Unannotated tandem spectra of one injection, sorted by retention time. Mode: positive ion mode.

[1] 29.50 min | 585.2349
strong (>30%): 568.1091
medium (5-30%): 211.1244 339.9683 529.3539
weak (<5%): 566.7052

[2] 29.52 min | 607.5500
strong (>30%): 265.2106 266.2219 267.2341 268.2266 551.3902 589.4788
medium (5-30%): 247.1908 248.2083 298.3410 321.2216 322.2628 323.2553 532.5669 533.5113

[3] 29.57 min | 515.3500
strong (>30%): 458.2867 459.2899
medium (5-30%): 270.2769 363.2470 402.2244 403.1932 403.2323 415.3147 433.3239
weak (<5%): 333.2372

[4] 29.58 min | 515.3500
strong (>30%): 458.3266 459.2587
medium (5-30%): 457.3899

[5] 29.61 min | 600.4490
strong (>30%): 313.2386 314.2274
medium (5-30%): 269.2242 270.2685 513.3893 544.4255 582.3336 583.4500
weak (<5%): 311.3449 387.2583 453.4906

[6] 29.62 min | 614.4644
strong (>30%): 327.3711 596.3377 597.3998
medium (5-30%): 269.2437 270.2474 328.2498 358.1719 481.2599 513.4332 527.4274 558.4056 559.3704 568.4445 579.4634

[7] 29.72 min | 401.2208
strong (>30%): 345.1606
medium (5-30%): 383.3205
weak (<5%): 298.2932

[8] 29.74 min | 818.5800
strong (>30%): 633.6146 800.6094
medium (5-30%): 183.9992 631.6155 632.6187 784.6318
weak (<5%): 801.5734

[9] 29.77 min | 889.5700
strong (>30%): 282.9618 629.5888 871.4988
medium (5-30%): 284.0599 285.0963 505.2390 605.4048 607.6290 627.5552 628.6426 704.5816 860.7403 872.4461
weak (<5%): 647.6668

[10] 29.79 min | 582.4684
strong (>30%): 298.2771 316.2913 372.2931 373.2863 564.4669
medium (5-30%): 526.2570 565.4639
weak (<5%): 354.2623 456.3097

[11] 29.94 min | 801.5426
strong (>30%): 219.1295 784.5439
medium (5-30%): 184.0241 203.0904 728.4601 782.6418 783.7328
weak (<5%): 560.1542 580.4342

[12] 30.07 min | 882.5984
strong (>30%): 622.4921 864.6215
medium (5-30%): 183.9743 283.0114 544.4172 621.5801 623.5980 683.6175 697.4923 795.5079 822.5334 836.7415 846.5927 865.8176

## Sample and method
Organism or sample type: Homo sapiens
Instrument: LTQ Orbitrap Velos
Preparation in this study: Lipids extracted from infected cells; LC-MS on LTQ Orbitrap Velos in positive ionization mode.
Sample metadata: time: 72 h post-infection; treatment: icSARS-CoV delta ORF6 mutant infection; method: lipidomics, positive ionization, LTQ Orbitrap Velos; material: cells; strain: 2B4; dose: MOI 5
Study: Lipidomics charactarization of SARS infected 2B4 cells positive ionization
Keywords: proteomics
Accession: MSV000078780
